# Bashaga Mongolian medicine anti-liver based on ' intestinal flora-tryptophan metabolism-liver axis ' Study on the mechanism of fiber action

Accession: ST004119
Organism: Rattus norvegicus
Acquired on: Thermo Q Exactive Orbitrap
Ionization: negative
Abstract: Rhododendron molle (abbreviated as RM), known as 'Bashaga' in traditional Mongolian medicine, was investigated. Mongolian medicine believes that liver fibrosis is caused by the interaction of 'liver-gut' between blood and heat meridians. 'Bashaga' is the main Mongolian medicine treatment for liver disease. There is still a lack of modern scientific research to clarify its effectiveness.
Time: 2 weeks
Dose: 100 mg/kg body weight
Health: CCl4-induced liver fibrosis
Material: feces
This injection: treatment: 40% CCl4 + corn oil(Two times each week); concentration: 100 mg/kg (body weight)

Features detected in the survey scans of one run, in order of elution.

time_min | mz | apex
3.13 | 275.1501 | 4.6e4
3.13 | 268.0829 | 4.4e4
3.13 | 246.0441 | 4.2e4
3.13 | 112.0391 | 3.8e4
3.13 | 312.1564 | 3.6e4
3.13 | 241.8988 | 3.3e4
3.13 | 182.0815 | 3.3e4
3.16 | 267.0909 | 3.9e5
3.16 | 263.0595 | 3.6e5
3.16 | 303.1560 | 2.9e5
3.16 | 293.0702 | 2.4e5
3.16 | 297.0659 | 2.3e5
3.16 | 228.0332 | 1.8e5
3.16 | 229.1554 | 1.5e5
3.16 | 259.1296 | 1.5e5
3.16 | 289.0389 | 1.4e5
3.16 | 381.1667 | 1.0e5
3.16 | 229.0714 | 9.9e4
3.16 | 215.0490 | 8.7e4
3.16 | 499.1279 | 8.6e4
3.16 | 247.1185 | 8.2e4
3.16 | 319.0490 | 7.9e4
3.16 | 333.0650 | 6.5e4
3.16 | 290.0707 | 6.1e4
3.16 | 396.1767 | 6.0e4
3.16 | 284.1140 | 5.2e4
3.16 | 150.0549 | 5.1e4
3.16 | 287.0594 | 4.9e4
3.16 | 335.1253 | 4.2e4
3.16 | 122.0599 | 4.2e4
3.16 | 212.0922 | 4.2e4
3.16 | 146.9602 | 4.1e4
3.16 | 306.1097 | 4.1e4
3.16 | 285.1458 | 3.7e4
3.20 | 239.1034 | 4.7e5
3.20 | 276.0988 | 4.7e5
3.20 | 273.0439 | 3.6e5
3.20 | 279.0179 | 2.8e5
3.20 | 263.0673 | 2.6e5
3.20 | 323.1610 | 2.3e5
3.20 | 243.0330 | 2.0e5
3.20 | 124.0392 | 2.0e5
3.20 | 198.0765 | 1.8e5
3.20 | 268.0285 | 1.7e5
3.20 | 259.0281 | 1.6e5
3.20 | 254.0668 | 1.5e5
3.20 | 283.0934 | 1.1e5
3.20 | 291.1813 | 1.1e5
3.20 | 519.1434 | 1.1e5
3.20 | 243.0617 | 1.0e5
3.20 | 179.0341 | 9.0e4
3.20 | 210.0403 | 8.6e4
3.20 | 304.0940 | 8.5e4
3.20 | 391.1065 | 8.4e4
3.20 | 238.0718 | 8.2e4
3.20 | 295.1662 | 7.1e4
3.20 | 169.0497 | 6.3e4
3.20 | 185.0812 | 5.6e4
3.20 | 303.1355 | 5.6e4
3.20 | 361.1617 | 5.4e4
3.20 | 258.0441 | 4.2e4
3.20 | 245.8946 | 4.0e4
3.20 | 295.1299 | 3.4e4
3.24 | 241.0715 | 3.1e5
3.24 | 187.0604 | 2.5e5
3.24 | 145.0496 | 2.3e5
3.24 | 175.0967 | 2.1e5
3.24 | 295.0965 | 1.5e5
3.24 | 243.8990 | 8.6e4
3.24 | 337.0415 | 6.3e4
3.24 | 214.8795 | 3.8e4
3.27 | 260.1039 | 4.4e5
3.27 | 203.0918 | 2.5e5
3.27 | 341.0622 | 2.1e5
3.27 | 392.1212 | 1.5e5
3.27 | 339.0545 | 7.0e4
3.27 | 356.0464 | 6.7e4
3.31 | 181.0497 | 2.8e5
3.31 | 662.3302 | 2.0e5
3.31 | 472.2764 | 1.9e5
3.31 | 269.1029 | 1.5e5
3.31 | 222.0766 | 1.1e5
3.31 | 471.1331 | 1.1e5
3.31 | 348.1222 | 9.7e4
3.31 | 259.0722 | 7.9e4
3.31 | 283.0846 | 6.8e4
3.31 | 225.0876 | 6.1e4
3.31 | 347.0804 | 6.1e4
3.31 | 169.0861 | 4.9e4
3.31 | 199.8503 | 4.3e4
3.31 | 300.0182 | 4.0e4
3.31 | 333.1556 | 3.6e4
3.34 | 281.1065 | 5.0e5
3.34 | 261.1341 | 4.8e5
3.34 | 359.0805 | 4.0e5
3.34 | 413.0992 | 3.4e5
3.34 | 301.1292 | 3.3e5
3.34 | 363.1587 | 3.1e5
3.34 | 343.0855 | 3.1e5
3.34 | 361.0959 | 3.0e5
3.34 | 274.0331 | 2.9e5
3.34 | 235.0642 | 2.9e5
3.34 | 527.0861 | 2.9e5
3.34 | 425.1030 | 2.9e5
3.34 | 243.1711 | 2.7e5
3.34 | 321.1011 | 2.5e5
3.34 | 461.1851 | 2.5e5
3.34 | 227.0566 | 2.5e5
3.34 | 271.1188 | 2.2e5
3.34 | 161.0470 | 2.2e5
3.34 | 409.2810 | 2.1e5
3.34 | 279.0908 | 2.1e5
3.34 | 523.1748 | 2.1e5
3.34 | 257.0677 | 2.0e5
3.34 | 329.1606 | 2.0e5
3.34 | 485.1120 | 2.0e5
3.34 | 281.0698 | 1.9e5
3.34 | 277.0751 | 1.8e5
3.34 | 483.0961 | 1.8e5
3.34 | 339.1113 | 1.8e5
3.34 | 291.0237 | 1.7e5
3.34 | 457.1175 | 1.5e5
3.34 | 228.0273 | 1.5e5
3.34 | 189.1124 | 1.5e5
3.34 | 289.9982 | 1.4e5
3.34 | 216.0329 | 1.4e5
3.34 | 247.0642 | 1.4e5
3.34 | 305.0700 | 1.3e5
3.34 | 297.0980 | 1.3e5
3.34 | 299.0704 | 1.3e5
3.34 | 295.0851 | 1.2e5
3.34 | 349.0961 | 1.2e5
3.34 | 311.1162 | 1.2e5
3.34 | 513.1063 | 1.2e5
3.34 | 332.0778 | 1.2e5
3.34 | 493.2926 | 1.2e5
3.34 | 335.0803 | 1.2e5
3.34 | 331.0855 | 1.1e5
3.34 | 151.0390 | 1.1e5
3.34 | 435.1300 | 1.1e5
3.34 | 389.0908 | 1.1e5
3.34 | 308.0779 | 1.1e5
3.34 | 411.1115 | 1.0e5
3.34 | 132.0443 | 1.0e5
3.34 | 245.1027 | 1.0e5
3.34 | 194.0450 | 9.5e4
3.34 | 594.2407 | 9.2e4
3.34 | 345.0646 | 9.1e4
3.34 | 455.2865 | 9.1e4
3.34 | 317.0696 | 8.6e4
3.34 | 296.1138 | 8.3e4
3.34 | 194.9050 | 8.2e4
3.34 | 443.2285 | 7.2e4
3.34 | 239.0919 | 7.1e4
3.34 | 411.2030 | 6.4e4
3.34 | 330.0652 | 6.2e4
3.34 | 367.1061 | 5.7e4
3.34 | 367.1426 | 4.1e4
3.34 | 337.1410 | 4.0e4
3.38 | 188.0344 | 4.9e5
3.38 | 201.0761 | 3.6e5
3.38 | 333.1011 | 3.6e5
3.38 | 539.1704 | 3.4e5
3.38 | 350.9682 | 2.8e5
3.38 | 271.0822 | 2.1e5
3.38 | 351.1481 | 2.0e5
3.38 | 366.8871 | 1.8e5
3.38 | 324.9448 | 1.5e5
3.38 | 368.8841 | 1.4e5
3.38 | 387.1226 | 1.2e5
3.38 | 467.0653 | 1.2e5
3.38 | 304.9627 | 1.1e5
3.38 | 463.1639 | 1.1e5
3.38 | 545.3329 | 1.1e5
3.38 | 437.1709 | 1.1e5
3.38 | 325.0958 | 9.9e4
3.38 | 304.6144 | 9.4e4
3.38 | 196.0608 | 9.2e4
3.38 | 459.1692 | 8.3e4
3.38 | 223.0642 | 7.3e4
3.38 | 256.0698 | 6.6e4
3.38 | 327.1105 | 6.2e4
3.38 | 261.0878 | 6.0e4
3.41 | 117.0544 | 3.4e5
3.41 | 158.0813 | 6.5e4
3.41 | 197.0811 | 6.1e4
3.45 | 379.1761 | 4.0e5
3.45 | 314.1066 | 2.9e5
3.45 | 365.1271 | 1.8e5
3.45 | 515.1224 | 1.8e5
3.45 | 233.1390 | 1.7e5
3.45 | 197.1175 | 1.6e5
3.45 | 501.1879 | 6.8e4
3.45 | 226.0588 | 5.5e4
3.48 | 230.1028 | 5.1e5
3.48 | 136.8905 | 4.8e5
3.48 | 635.2716 | 3.7e5
3.48 | 305.1064 | 3.4e5
3.48 | 486.2528 | 3.2e5
3.48 | 435.2055 | 2.9e5
3.48 | 159.0652 | 2.9e5
3.48 | 255.0872 | 2.7e5
3.48 | 361.1410 | 2.7e5
3.48 | 303.6063 | 2.1e5
3.48 | 323.1167 | 1.5e5
3.48 | 215.1282 | 1.4e5
3.48 | 262.0716 | 1.3e5
3.48 | 501.1428 | 1.3e5
3.48 | 294.0983 | 1.1e5
3.48 | 337.0960 | 1.1e5
3.48 | 427.1793 | 1.1e5
3.48 | 199.0968 | 9.4e4
3.48 | 417.1582 | 9.1e4
3.48 | 132.8990 | 8.9e4
3.48 | 407.1347 | 7.9e4
3.48 | 312.6119 | 6.7e4
3.52 | 427.2332 | 5.2e5
3.52 | 466.2919 | 5.0e5
3.52 | 345.1009 | 4.9e5
3.52 | 276.0181 | 3.6e5
3.52 | 253.1078 | 3.0e5
3.52 | 377.2178 | 3.0e5
3.52 | 323.0804 | 3.0e5
3.52 | 203.1281 | 2.9e5
3.52 | 331.1760 | 2.8e5
3.52 | 329.0695 | 2.8e5
3.52 | 153.8674 | 2.8e5
3.52 | 247.1547 | 2.7e5
3.52 | 600.3891 | 2.5e5
3.52 | 665.2820 | 2.3e5
3.52 | 241.0713 | 2.1e5
3.52 | 435.2598 | 2.1e5
3.52 | 473.3230 | 2.1e5
3.52 | 319.2122 | 2.1e5
3.52 | 317.1604 | 2.0e5
3.52 | 461.1479 | 2.0e5
3.52 | 449.1455 | 2.0e5
3.52 | 293.1065 | 1.8e5
3.52 | 299.1133 | 1.6e5
3.52 | 265.0752 | 1.4e5
3.52 | 319.1296 | 1.4e5
3.52 | 470.2601 | 1.3e5
3.52 | 313.1292 | 1.3e5
3.52 | 297.0906 | 1.3e5
3.52 | 213.0762 | 1.2e5
3.52 | 685.2539 | 1.2e5
3.52 | 155.8645 | 1.2e5
3.52 | 482.2870 | 1.2e5
3.52 | 353.1969 | 1.1e5
3.52 | 419.0988 | 1.1e5
3.52 | 252.0874 | 9.4e4
3.52 | 213.1126 | 8.8e4
3.52 | 403.1793 | 8.4e4
3.52 | 415.1427 | 8.1e4
3.52 | 517.2106 | 7.7e4
3.52 | 369.1915 | 7.4e4
3.52 | 635.3091 | 7.1e4
3.52 | 284.1582 | 6.7e4
3.52 | 281.0782 | 6.7e4
3.56 | 201.1124 | 4.2e5
3.56 | 307.1220 | 3.4e5
3.56 | 725.5080 | 3.4e5
3.56 | 423.0754 | 2.3e5
3.56 | 591.2821 | 1.5e5
3.56 | 261.1706 | 7.3e4
3.56 | 211.0604 | 5.0e4
3.56 | 226.1079 | 4.6e4
3.56 | 437.1476 | 4.0e4
3.59 | 424.1248 | 4.1e5
3.59 | 231.1232 | 3.3e5
3.59 | 435.1664 | 3.0e5
3.59 | 826.5572 | 2.7e5
3.59 | 254.1032 | 2.6e5
3.59 | 275.1499 | 2.0e5
3.59 | 333.1917 | 2.0e5
3.59 | 393.2860 | 2.0e5
3.59 | 939.6405 | 1.3e5
3.59 | 481.1718 | 1.1e5
3.59 | 432.1777 | 5.8e4
3.63 | 439.2916 | 1.1e5
3.66 | 190.0500 | 2.8e5
3.66 | 319.0853 | 2.7e5
3.66 | 196.0065 | 2.6e5
3.66 | 137.0232 | 2.1e5
3.66 | 365.1632 | 1.8e5
3.66 | 146.9648 | 1.2e5
3.70 | 253.0712 | 4.2e5
3.70 | 591.3189 | 3.5e5
3.70 | 313.1656 | 3.3e5
3.70 | 309.1014 | 3.0e5
3.70 | 237.0801 | 2.9e5
3.70 | 289.0751 | 2.9e5
3.70 | 401.1247 | 2.2e5
3.70 | 407.2649 | 2.0e5
3.70 | 339.0945 | 2.0e5
3.70 | 211.0968 | 1.9e5
3.70 | 349.1322 | 1.8e5
3.70 | 373.0948 | 1.6e5
3.70 | 453.2968 | 1.6e5
3.70 | 281.0699 | 1.6e5
3.70 | 399.0833 | 1.5e5
3.73 | 353.1271 | 5.1e5
3.73 | 417.1192 | 5.1e5
3.73 | 379.2125 | 5.0e5
3.73 | 263.0957 | 4.8e5
3.73 | 450.2973 | 4.1e5
3.73 | 429.1581 | 3.9e5
3.73 | 285.1341 | 3.8e5
3.73 | 579.1504 | 3.3e5
3.73 | 443.0980 | 3.1e5
3.73 | 297.1340 | 2.9e5
3.73 | 530.2541 | 2.6e5
3.73 | 447.1686 | 2.5e5
3.73 | 613.1922 | 2.4e5
3.73 | 347.2073 | 2.4e5
3.73 | 244.0696 | 2.2e5
3.73 | 449.1839 | 2.1e5
3.73 | 541.2075 | 2.1e5
3.73 | 559.2578 | 2.0e5
3.73 | 475.1636 | 1.9e5
3.73 | 267.0906 | 1.8e5
3.73 | 543.3175 | 1.6e5
3.73 | 399.2022 | 1.6e5
3.73 | 573.2727 | 1.5e5
3.73 | 431.1351 | 1.5e5
3.73 | 483.2602 | 1.4e5
3.73 | 171.1016 | 1.3e5
3.73 | 541.3014 | 1.3e5
3.73 | 561.2730 | 1.1e5
3.73 | 437.3021 | 1.0e5
3.73 | 217.1439 | 9.7e4
3.77 | 283.1185 | 4.4e5
3.77 | 501.2164 | 3.8e5
3.77 | 375.1085 | 3.4e5
3.77 | 335.1168 | 3.1e5
3.77 | 229.1077 | 3.0e5
3.77 | 305.1167 | 2.9e5
3.77 | 268.0647 | 2.5e5
3.77 | 355.0854 | 1.8e5
3.77 | 429.1948 | 1.7e5
3.77 | 383.2437 | 1.6e5
3.77 | 511.2908 | 1.4e5
3.77 | 255.1236 | 1.3e5
3.77 | 185.0810 | 1.1e5
3.80 | 317.1061 | 5.0e5
3.80 | 433.1897 | 4.6e5
3.80 | 321.1816 | 4.4e5
3.80 | 247.1547 | 3.3e5
3.80 | 431.1733 | 3.3e5
3.80 | 503.2322 | 3.0e5
3.80 | 299.0952 | 3.0e5
3.80 | 571.2553 | 2.8e5
3.80 | 617.2991 | 2.7e5
3.80 | 619.2779 | 2.7e5
3.80 | 615.2078 | 2.6e5
3.80 | 311.1500 | 2.5e5
3.80 | 499.1996 | 2.2e5
3.80 | 327.1810 | 2.2e5
3.80 | 441.2970 | 2.2e5
3.80 | 574.3048 | 2.1e5
3.80 | 599.1762 | 2.1e5
3.80 | 513.3076 | 2.0e5
3.80 | 523.2912 | 2.0e5
3.80 | 454.2660 | 1.9e5
3.80 | 465.1791 | 1.9e5
3.80 | 221.0847 | 1.8e5
3.80 | 231.1597 | 1.8e5
3.80 | 467.1948 | 1.8e5
3.80 | 452.2499 | 1.7e5
3.80 | 555.3176 | 1.7e5
3.80 | 375.2022 | 1.7e5
3.80 | 355.1761 | 1.6e5
3.80 | 445.1530 | 1.6e5
3.80 | 599.2891 | 1.6e5
3.80 | 273.1345 | 1.6e5
3.80 | 453.2500 | 1.4e5
3.80 | 408.1771 | 1.4e5
3.80 | 445.1892 | 1.4e5
3.80 | 589.3041 | 1.4e5
3.80 | 496.2394 | 1.4e5
3.80 | 667.2854 | 1.2e5
3.80 | 647.2713 | 1.1e5
3.80 | 371.1155 | 1.1e5
3.80 | 555.1866 | 1.0e5
3.80 | 539.2858 | 1.0e5
3.84 | 351.1115 | 4.7e5
3.84 | 127.0752 | 4.5e5
3.84 | 525.3068 | 4.5e5
3.84 | 421.1529 | 4.3e5
3.84 | 497.3120 | 4.2e5
3.84 | 571.2191 | 4.1e5
3.84 | 383.2074 | 4.1e5
3.84 | 405.2494 | 3.9e5
3.84 | 315.1812 | 3.8e5
3.84 | 643.3337 | 3.7e5
3.84 | 269.1393 | 3.5e5
3.84 | 291.0908 | 3.4e5
3.84 | 337.1325 | 3.1e5
3.84 | 553.3384 | 3.1e5
3.84 | 297.1705 | 3.1e5
